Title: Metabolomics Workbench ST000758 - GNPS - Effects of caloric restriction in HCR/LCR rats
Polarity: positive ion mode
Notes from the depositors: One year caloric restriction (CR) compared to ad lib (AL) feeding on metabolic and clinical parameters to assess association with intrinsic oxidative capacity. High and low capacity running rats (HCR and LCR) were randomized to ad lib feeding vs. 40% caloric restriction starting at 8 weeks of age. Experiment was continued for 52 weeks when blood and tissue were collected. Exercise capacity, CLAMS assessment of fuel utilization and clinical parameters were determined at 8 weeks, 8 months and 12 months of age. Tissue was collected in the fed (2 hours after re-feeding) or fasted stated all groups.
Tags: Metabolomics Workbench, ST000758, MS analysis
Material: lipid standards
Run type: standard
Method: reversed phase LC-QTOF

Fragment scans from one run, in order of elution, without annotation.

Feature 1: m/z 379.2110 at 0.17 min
[
214.9534 [100]
256.9656 [25]
258.9617 [23]
232.9643 [18]
172.9422 [17]
275.0123 [13]
256.9987 [12]
149.0231 [11]
196.9461 [9]
276.9673 [9]
274.9769 [8]
319.0039 [6]
154.9314 [6]
257.9699 [5]
98.9761 [4]
260.9635 [3]
318.9736 [3]
337.0051 [3]
]

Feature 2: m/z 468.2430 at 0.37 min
[
433.1821 [100]
217.0948 [71]
451.1902 [71]
173.0707 [38]
283.1605 [28]
155.0613 [24]
451.3433 [16]
140.0597 [15]
323.1505 [13]
389.1534 [12]
345.1340 [8]
133.0798 [6]
261.1138 [6]
268.9827 [6]
186.9866 [5]
235.1000 [5]
177.1020 [5]
104.9870 [5]
]

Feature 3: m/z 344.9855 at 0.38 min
[
262.9818 [100]
344.9853 [69]
104.9923 [24]
180.9785 [5]
]

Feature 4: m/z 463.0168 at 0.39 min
[
299.0091 [100]
135.0029 [48]
217.0822 [26]
269.0020 [10]
104.9916 [6]
299.0431 [6]
186.9948 [6]
321.0020 [5]
302.9464 [4]
]

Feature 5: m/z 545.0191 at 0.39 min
[
299.0098 [100]
545.0139 [55]
135.0026 [37]
463.0165 [27]
268.9974 [23]
217.0811 [23]
381.0865 [15]
321.0058 [15]
186.9972 [12]
463.0446 [10]
485.0945 [9]
485.0137 [8]
217.0087 [8]
299.0860 [7]
104.9920 [6]
403.0133 [5]
381.0284 [5]
269.0335 [4]
]

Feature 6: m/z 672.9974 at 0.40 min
[
344.9846 [100]
508.9914 [61]
262.9818 [41]
672.9908 [34]
426.9820 [27]
590.9965 [6]
]

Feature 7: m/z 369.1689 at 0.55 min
[
369.1709 [100]
105.0714 [44]
157.1023 [7]
326.9692 [7]
119.0503 [3]
233.1150 [3]
185.0918 [3]
]

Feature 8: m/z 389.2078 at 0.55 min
[
105.0688 [100]
106.0740 [41]
107.0775 [7]
268.1194 [7]
283.1099 [5]
129.0539 [5]
122.0676 [4]
147.0631 [4]
121.0643 [4]
]

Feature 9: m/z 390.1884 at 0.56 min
[
390.1852 [100]
105.0703 [74]
106.0750 [60]
373.3099 [49]
372.9413 [14]
107.0754 [11]
145.0490 [9]
284.1021 [6]
187.0970 [5]
]

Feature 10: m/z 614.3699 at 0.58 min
[
228.1954 [100]
387.1819 [84]
415.2484 [26]
175.1499 [22]
105.0699 [22]
267.1183 [19]
228.2767 [19]
596.3516 [18]
193.1600 [13]
200.2368 [10]
97.0635 [7]
121.0599 [4]
93.0715 [4]
]

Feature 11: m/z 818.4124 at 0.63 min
[
415.2121 [100]
432.2383 [52]
387.1807 [25]
818.4089 [24]
404.2068 [14]
119.0859 [11]
281.1385 [6]
]

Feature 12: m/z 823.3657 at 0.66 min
[
437.1931 [100]
823.3687 [23]
409.1615 [21]
]

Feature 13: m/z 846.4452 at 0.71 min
[
415.2122 [100]
432.2382 [50]
846.4443 [27]
119.0863 [10]
281.1385 [6]
]

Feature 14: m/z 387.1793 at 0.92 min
[
105.0692 [100]
352.3539 [35]
351.3201 [23]
327.0919 [22]
352.3142 [12]
222.9294 [9]
]

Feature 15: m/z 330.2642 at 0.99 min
[
149.0234 [100]
91.0554 [75]
313.1470 [66]
205.0869 [27]
330.2611 [20]
277.2118 [10]
239.0676 [9]
272.2632 [6]
211.1302 [5]
313.2423 [5]
165.1281 [4]
205.1038 [4]
95.0879 [3]
]

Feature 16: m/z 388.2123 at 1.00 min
[
388.2110 [100]
371.3160 [64]
129.0545 [39]
371.2252 [28]
147.0687 [16]
328.2139 [16]
259.1849 [12]
111.0426 [11]
133.0939 [11]
101.0620 [9]
241.1779 [9]
371.2948 [9]
230.2507 [8]
83.0534 [7]
328.0784 [6]
328.1244 [6]
371.2491 [6]
163.0733 [6]
]

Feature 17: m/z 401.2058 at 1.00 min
[
59.0621 [100]
296.9552 [35]
289.0725 [21]
214.9601 [13]
348.2909 [13]
340.9596 [12]
88.1120 [12]
383.3281 [11]
314.9687 [11]
236.9366 [10]
253.0244 [10]
192.9863 [8]
258.9677 [7]
95.0890 [6]
349.2760 [6]
341.0894 [6]
274.9741 [5]
89.1198 [5]
]

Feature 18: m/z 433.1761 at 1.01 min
[
416.2179 [100]
119.0854 [58]
433.1743 [44]
135.0822 [30]
416.2507 [29]
120.0931 [26]
256.9617 [18]
312.9913 [13]
328.9021 [11]
285.0371 [10]
415.2162 [9]
372.9543 [9]
215.0206 [7]
414.9473 [6]
373.1628 [6]
328.9840 [5]
319.2775 [5]
136.0832 [5]
]

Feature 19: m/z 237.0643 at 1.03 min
[
98.9763 [100]
158.9985 [47]
159.0324 [24]
177.0070 [16]
116.9646 [11]
195.0402 [11]
219.0170 [9]
177.0479 [9]
116.9763 [6]
116.9904 [5]
219.1705 [4]
219.0414 [4]
219.0543 [4]
159.0682 [3]
219.0957 [3]
]

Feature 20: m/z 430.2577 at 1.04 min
[
88.1131 [100]
430.2612 [53]
370.1993 [6]
413.2242 [4]
88.0754 [3]
]

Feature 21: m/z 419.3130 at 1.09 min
[
149.0220 [100]
419.3148 [67]
293.1732 [54]
192.8886 [46]
210.9473 [32]
275.0125 [32]
384.3265 [31]
330.9271 [29]
270.9538 [26]
252.9317 [20]
239.1330 [20]
85.1025 [20]
150.8942 [18]
358.9739 [18]
172.9407 [17]
298.8994 [16]
275.9800 [16]
238.9492 [15]
]

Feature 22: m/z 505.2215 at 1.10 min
[
505.2264 [100]
373.8172 [23]
442.8445 [21]
296.9955 [21]
238.9307 [19]
105.0717 [16]
278.9505 [10]
445.0542 [6]
325.0291 [5]
]

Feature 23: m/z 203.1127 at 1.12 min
[
101.0081 [100]
82.9990 [65]
203.1154 [28]
161.0928 [28]
161.0641 [22]
161.9718 [21]
143.0386 [18]
102.9643 [15]
119.0156 [14]
101.9510 [13]
143.0207 [12]
101.0428 [9]
143.0610 [8]
143.0531 [7]
128.0658 [5]
]

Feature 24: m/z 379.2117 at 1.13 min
[
214.9537 [100]
258.9601 [45]
256.9641 [27]
172.9450 [22]
232.9670 [18]
149.0229 [17]
276.9646 [16]
256.9975 [12]
275.0094 [11]
198.9595 [9]
100.1264 [8]
196.9446 [8]
274.9683 [8]
337.0067 [5]
318.9782 [5]
318.9959 [5]
215.0285 [4]
154.9375 [4]
]

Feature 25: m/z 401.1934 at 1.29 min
[
401.1940 [100]
384.2883 [18]
296.9551 [17]
271.1509 [17]
272.1552 [12]
289.0752 [9]
253.0276 [4]
314.9555 [4]
88.1119 [3]
59.0630 [3]
314.9667 [2]
258.9576 [2]
254.9463 [2]
121.0710 [2]
338.9771 [1]
278.9422 [1]
165.1081 [1]
89.0603 [1]
]

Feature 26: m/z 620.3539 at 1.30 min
[
620.3563 [100]
88.1125 [22]
184.0738 [9]
185.0775 [5]
411.9277 [3]
497.9743 [3]
492.2390 [2]
464.8098 [2]
]

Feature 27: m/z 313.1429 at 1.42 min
[
149.0219 [100]
91.0546 [80]
313.1430 [59]
205.0844 [34]
296.2075 [12]
296.1667 [7]
179.1023 [5]
130.9878 [4]
65.0404 [3]
]

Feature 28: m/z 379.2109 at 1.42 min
[
214.9534 [100]
256.9658 [27]
258.9637 [23]
318.9960 [14]
149.0241 [14]
258.9459 [13]
275.0100 [12]
172.9436 [10]
232.9829 [8]
232.9624 [7]
274.9737 [7]
319.1185 [6]
276.9751 [6]
319.1545 [5]
257.0019 [5]
276.9658 [5]
256.1399 [5]
196.9486 [4]
]

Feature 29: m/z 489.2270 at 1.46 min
[
489.2238 [100]
105.0698 [16]
383.1522 [14]
229.0709 [7]
211.0651 [7]
249.1148 [7]
119.0505 [5]
293.1001 [5]
369.1828 [4]
369.2037 [4]
385.0390 [3]
105.0827 [2]
249.0972 [1]
227.0556 [1]
199.0589 [1]
181.0483 [1]
]

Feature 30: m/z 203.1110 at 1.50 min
[
101.0095 [100]
82.9975 [62]
143.0594 [45]
203.1071 [32]
119.0164 [28]
161.0622 [21]
143.0434 [17]
143.0168 [17]
186.1181 [16]
111.0067 [12]
161.0239 [11]
179.0795 [8]
161.0320 [7]
161.0768 [7]
161.9638 [4]
]

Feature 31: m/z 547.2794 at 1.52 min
[
547.2772 [100]
59.0627 [16]
530.3696 [13]
291.2384 [3]
404.2341 [3]
119.0861 [3]
402.9678 [2]
530.3947 [2]
443.2008 [2]
382.9537 [1]
422.9358 [1]
415.0258 [1]
403.2385 [1]
]

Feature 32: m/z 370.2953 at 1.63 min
[
227.1280 [100]
370.2927 [58]
353.2710 [34]
165.0912 [25]
121.0659 [19]
335.2960 [13]
71.0875 [12]
85.1059 [9]
88.1160 [9]
352.3193 [8]
352.1791 [7]
325.2866 [6]
353.3043 [6]
133.0872 [5]
164.9536 [5]
57.0716 [3]
335.2143 [3]
]

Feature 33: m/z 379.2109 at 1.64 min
[
214.9532 [100]
172.9445 [27]
256.9621 [26]
275.0166 [21]
258.9675 [21]
232.9656 [20]
149.0221 [18]
276.9760 [17]
274.9769 [14]
256.9998 [13]
258.9462 [12]
196.9440 [11]
274.9198 [6]
319.0028 [6]
318.9604 [6]
154.9340 [6]
198.9591 [5]
257.9676 [4]
]

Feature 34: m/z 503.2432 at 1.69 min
[
503.2405 [100]
119.0865 [17]
369.1700 [10]
105.0687 [10]
443.2713 [8]
133.0642 [7]
399.0083 [5]
383.1913 [5]
119.0468 [5]
249.1039 [1]
234.9365 [1]
91.0560 [1]
]

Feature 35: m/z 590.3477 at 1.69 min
[
590.3455 [100]
88.1132 [29]
573.4116 [5]
493.4017 [3]
469.9911 [1]
469.9513 [1]
510.4523 [1]
]

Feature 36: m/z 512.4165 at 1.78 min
[
184.0728 [100]
185.0758 [46]
186.0769 [38]
512.4141 [22]
494.3490 [12]
327.1984 [9]
495.3872 [9]
124.9995 [6]
86.0964 [4]
133.0830 [4]
]

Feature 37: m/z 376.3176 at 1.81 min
[
376.3197 [100]
256.9642 [28]
316.1986 [7]
274.9744 [7]
257.9707 [5]
334.2096 [5]
295.2233 [4]
315.9945 [4]
248.2243 [4]
98.9743 [3]
259.1670 [3]
359.3071 [2]
295.2357 [2]
341.2728 [2]
130.0845 [2]
359.1688 [1]
341.2380 [1]
341.3025 [1]
]

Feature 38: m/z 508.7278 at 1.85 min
[
491.2924 [100]
491.2731 [78]
435.2255 [73]
88.1137 [61]
379.1657 [49]
230.2471 [15]
473.3332 [11]
184.0713 [10]
102.1283 [10]
368.8951 [5]
237.1851 [4]
]

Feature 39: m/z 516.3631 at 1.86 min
[
516.3624 [100]
457.2894 [27]
327.2895 [16]
333.2965 [5]
86.0982 [2]
514.7027 [1]
131.0070 [1]
413.2619 [1]
271.2859 [1]
256.9670 [1]
]

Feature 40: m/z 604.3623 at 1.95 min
[
604.3601 [100]
88.1144 [24]
88.0768 [5]
532.3336 [4]
512.5684 [4]
119.1000 [3]
544.3270 [2]
542.3234 [2]
104.1068 [1]
]

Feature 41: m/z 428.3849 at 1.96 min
[
59.0630 [100]
88.1126 [23]
59.0725 [16]
102.1276 [7]
]

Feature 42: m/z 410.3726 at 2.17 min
[
149.0229 [100]
410.3741 [68]
393.2281 [41]
59.0626 [25]
279.1597 [13]
167.0338 [10]
261.1478 [9]
393.3227 [8]
113.1313 [6]
115.0750 [6]
375.2052 [5]
71.0878 [3]
]

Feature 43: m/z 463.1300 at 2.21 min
[
223.0657 [100]
281.0489 [92]
342.0161 [70]
446.1169 [57]
355.0696 [51]
225.0414 [45]
207.0379 [45]
430.0786 [36]
297.0812 [33]
360.0295 [33]
371.1080 [31]
298.9551 [30]
149.0484 [29]
430.1016 [27]
421.0100 [27]
360.9816 [25]
359.0301 [25]
358.9597 [25]
]

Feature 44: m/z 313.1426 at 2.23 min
[
149.0232 [100]
91.0552 [67]
313.1461 [58]
205.0855 [27]
295.1953 [25]
252.8992 [10]
295.2410 [9]
296.2314 [7]
296.1953 [5]
81.0697 [4]
296.2197 [3]
]

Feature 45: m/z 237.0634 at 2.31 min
[
98.9765 [100]
158.9970 [51]
159.0323 [28]
177.0074 [21]
219.0544 [16]
195.0347 [14]
116.9701 [11]
116.9860 [7]
177.0440 [5]
219.0187 [5]
54.9875 [4]
56.9667 [4]
135.1198 [4]
117.0256 [4]
99.0160 [4]
]

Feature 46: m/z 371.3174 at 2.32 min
[
268.2620 [100]
268.9789 [82]
336.3233 [59]
353.3154 [57]
59.0622 [54]
329.0381 [41]
101.0632 [32]
69.0725 [19]
267.0092 [18]
193.2038 [15]
166.9578 [12]
148.1140 [10]
298.9938 [9]
129.0558 [9]
88.1132 [8]
166.9460 [7]
355.0728 [5]
353.1102 [5]
]

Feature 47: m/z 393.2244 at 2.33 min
[
149.0233 [100]
393.2206 [36]
150.0258 [36]
151.0281 [20]
333.2860 [16]
150.0387 [15]
214.9464 [14]
168.0359 [14]
114.0945 [11]
375.3311 [9]
212.9192 [9]
333.2012 [9]
325.9934 [9]
306.9385 [8]
280.1734 [8]
272.9443 [8]
333.1408 [8]
351.1053 [7]
]

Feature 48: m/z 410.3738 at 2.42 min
[
149.0229 [100]
393.2302 [42]
261.1505 [15]
279.1570 [14]
410.3751 [14]
59.0622 [8]
393.3128 [6]
71.0869 [6]
115.0751 [6]
113.1335 [5]
167.0310 [5]
393.2908 [4]
133.0832 [3]
]

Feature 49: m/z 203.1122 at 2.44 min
[
101.0081 [100]
82.9992 [53]
161.0635 [19]
143.0521 [18]
203.1099 [18]
161.0266 [16]
188.1324 [14]
143.0231 [12]
101.0301 [10]
119.0163 [7]
170.1117 [7]
173.1153 [3]
]

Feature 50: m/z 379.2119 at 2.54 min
[
214.9541 [100]
232.9648 [31]
256.9674 [24]
258.9401 [23]
149.0217 [20]
258.9648 [19]
257.0021 [16]
275.0068 [15]
172.9427 [11]
196.9418 [10]
319.0160 [7]
154.9313 [7]
274.9742 [7]
275.0332 [6]
293.0255 [5]
276.9501 [5]
98.9777 [5]
250.9763 [4]
]

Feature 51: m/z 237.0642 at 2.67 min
[
98.9758 [100]
158.9960 [47]
159.0326 [31]
177.0058 [16]
116.9668 [14]
195.0343 [12]
219.0555 [12]
177.0423 [10]
116.9848 [9]
219.0184 [4]
177.0762 [4]
]

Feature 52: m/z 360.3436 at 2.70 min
[
360.3443 [100]
163.0754 [78]
105.0335 [22]
343.1536 [10]
240.9813 [6]
343.1068 [5]
300.0172 [4]
210.9496 [3]
342.3277 [3]
325.2356 [3]
214.9532 [3]
274.9801 [3]
121.1005 [3]
]

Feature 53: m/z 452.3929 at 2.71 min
[
452.3911 [100]
239.1486 [72]
435.3694 [52]
133.0853 [11]
435.3443 [11]
417.3085 [10]
89.0622 [8]
417.3416 [8]
399.3376 [8]
214.9339 [6]
]

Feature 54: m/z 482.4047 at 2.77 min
[
482.4067 [100]
283.1752 [64]
465.3805 [22]
133.0862 [14]
89.0608 [7]
177.1114 [5]
283.0484 [5]
447.1117 [4]
281.0516 [4]
225.0628 [4]
465.1245 [3]
282.0541 [3]
297.0838 [3]
357.0706 [3]
257.0051 [2]
447.2214 [2]
]

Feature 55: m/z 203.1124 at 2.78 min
[
101.0105 [100]
143.0513 [78]
82.9986 [62]
161.0639 [47]
143.0198 [17]
119.0186 [15]
143.0122 [11]
161.9728 [4]
119.0303 [3]
111.0031 [3]
]

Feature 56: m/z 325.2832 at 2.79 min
[
325.2868 [100]
208.1674 [23]
308.2545 [19]
226.1792 [18]
180.1771 [14]
208.1756 [13]
290.2529 [7]
116.9500 [6]
308.1769 [4]
100.1157 [4]
135.1179 [4]
237.1397 [4]
308.2773 [3]
163.1434 [2]
159.0323 [2]
55.0589 [1]
139.0633 [1]
138.1245 [1]
]

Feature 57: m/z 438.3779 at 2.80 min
[
438.3832 [100]
239.1474 [97]
421.3498 [39]
256.9626 [20]
133.0841 [15]
89.0588 [14]
177.1122 [9]
257.9660 [6]
397.2964 [4]
214.9522 [3]
420.3308 [3]
]

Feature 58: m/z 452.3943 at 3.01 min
[
452.3913 [100]
239.1476 [95]
435.3777 [24]
435.3558 [20]
133.0846 [17]
89.0604 [13]
417.2335 [5]
331.9684 [4]
102.1281 [4]
149.0278 [4]
435.3399 [3]
]

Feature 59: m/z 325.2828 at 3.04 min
[
325.2854 [100]
308.2929 [66]
208.1684 [19]
308.2568 [16]
273.2597 [14]
180.1756 [13]
226.1783 [12]
262.9748 [7]
83.0878 [7]
291.2602 [6]
170.9301 [4]
149.1384 [4]
261.1846 [4]
55.0533 [4]
123.0821 [4]
121.1066 [4]
171.1137 [3]
291.2730 [3]
]

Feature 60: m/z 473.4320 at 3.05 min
[
88.1132 [100]
473.4333 [59]
413.2679 [7]
88.0764 [5]
]

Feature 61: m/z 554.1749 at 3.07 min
[
371.1028 [100]
355.0713 [70]
223.0639 [29]
281.0515 [22]
554.1758 [19]
266.9988 [15]
519.1390 [9]
537.1500 [8]
297.0832 [7]
207.0316 [6]
299.0612 [6]
285.0103 [5]
445.1196 [4]
225.0425 [4]
]

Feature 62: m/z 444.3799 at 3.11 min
[
444.3810 [100]
59.0623 [56]
310.2116 [30]
328.2238 [14]
309.2133 [13]
384.2506 [11]
427.2653 [7]
427.3212 [7]
409.2568 [4]
426.2654 [4]
327.2243 [4]
315.1878 [3]
175.9166 [3]
279.9677 [3]
217.9658 [3]
402.2651 [3]
427.2862 [2]
174.9145 [2]
]

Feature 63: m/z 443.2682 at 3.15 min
[
443.2672 [100]
309.2096 [87]
327.2190 [36]
383.2469 [18]
408.2512 [4]
338.9989 [4]
365.2393 [3]
345.2360 [3]
]

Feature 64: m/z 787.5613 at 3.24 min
[
787.5563 [100]
443.2672 [83]
727.5362 [37]
309.2098 [17]
383.2464 [9]
653.5029 [9]
327.2204 [8]
635.4917 [7]
401.2571 [6]
461.2790 [5]
]

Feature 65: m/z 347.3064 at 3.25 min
[
329.2989 [100]
330.0912 [25]
287.2247 [22]
347.3048 [17]
255.2556 [13]
263.0238 [9]
189.1276 [9]
327.2859 [8]
69.0734 [7]
330.0170 [7]
71.0852 [6]
58.0799 [6]
243.0540 [6]
226.9715 [5]
225.0518 [5]
98.9844 [5]
330.2012 [5]
312.2242 [5]
]

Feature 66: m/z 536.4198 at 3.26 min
[
364.2747 [100]
536.4202 [88]
281.0544 [44]
415.0312 [25]
503.1154 [24]
309.2072 [22]
326.9752 [16]
238.1512 [15]
299.0635 [14]
401.2562 [10]
341.0202 [10]
433.9611 [8]
221.0836 [8]
223.0641 [7]
327.2188 [7]
383.2437 [7]
327.2910 [6]
476.2892 [6]
]

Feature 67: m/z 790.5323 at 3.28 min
[
790.5336 [100]
446.2439 [53]
728.5384 [40]
309.2094 [13]
654.5082 [10]
727.5443 [9]
555.8989 [7]
636.4963 [7]
383.2471 [6]
327.2221 [6]
653.4957 [4]
464.2499 [4]
556.3943 [4]
445.2763 [4]
444.2678 [3]
401.2607 [3]
402.2596 [3]
555.3921 [2]
]

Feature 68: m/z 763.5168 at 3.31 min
[
763.5156 [100]
653.4999 [26]
309.2087 [17]
727.5355 [14]
419.2273 [13]
401.2629 [13]
727.5594 [12]
327.2248 [10]
383.2476 [10]
635.4928 [8]
643.2316 [6]
345.2304 [4]
615.2141 [2]
599.1676 [2]
703.2291 [2]
419.3514 [2]
701.2065 [2]
671.5334 [2]
]

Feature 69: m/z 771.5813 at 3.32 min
[
427.2876 [100]
711.5715 [75]
771.5797 [61]
637.5334 [23]
665.2372 [13]
385.2939 [10]
563.2653 [9]
427.3224 [8]
228.1958 [8]
386.2072 [8]
244.1903 [6]
193.1543 [4]
674.5103 [3]
157.0345 [3]
]

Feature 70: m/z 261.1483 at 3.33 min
[
98.9760 [100]
99.9804 [36]
160.0022 [27]
160.0292 [25]
140.0026 [21]
141.0408 [21]
141.0037 [21]
158.9966 [20]
159.0361 [15]
177.0106 [8]
159.0113 [7]
159.0527 [7]
158.0131 [7]
116.9880 [6]
243.1748 [6]
220.0567 [6]
201.0660 [6]
201.0325 [5]
]

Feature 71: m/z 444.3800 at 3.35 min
[
444.3788 [100]
59.0634 [40]
310.2169 [23]
309.2067 [12]
384.2561 [10]
315.1800 [7]
175.9185 [6]
328.2310 [5]
279.9576 [4]
427.2887 [3]
235.9713 [3]
427.3806 [2]
315.1902 [2]
214.9446 [2]
172.9416 [1]
]

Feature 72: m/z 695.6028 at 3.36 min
[
351.3091 [100]
580.5363 [86]
695.6034 [27]
580.5653 [10]
351.3427 [5]
]

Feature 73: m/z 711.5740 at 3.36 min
[
367.2814 [100]
]

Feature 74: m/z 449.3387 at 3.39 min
[
449.3340 [100]
59.0631 [64]
238.9478 [6]
256.9666 [5]
372.1044 [4]
301.0191 [3]
266.9310 [3]
432.3064 [3]
284.9705 [3]
344.9583 [2]
]
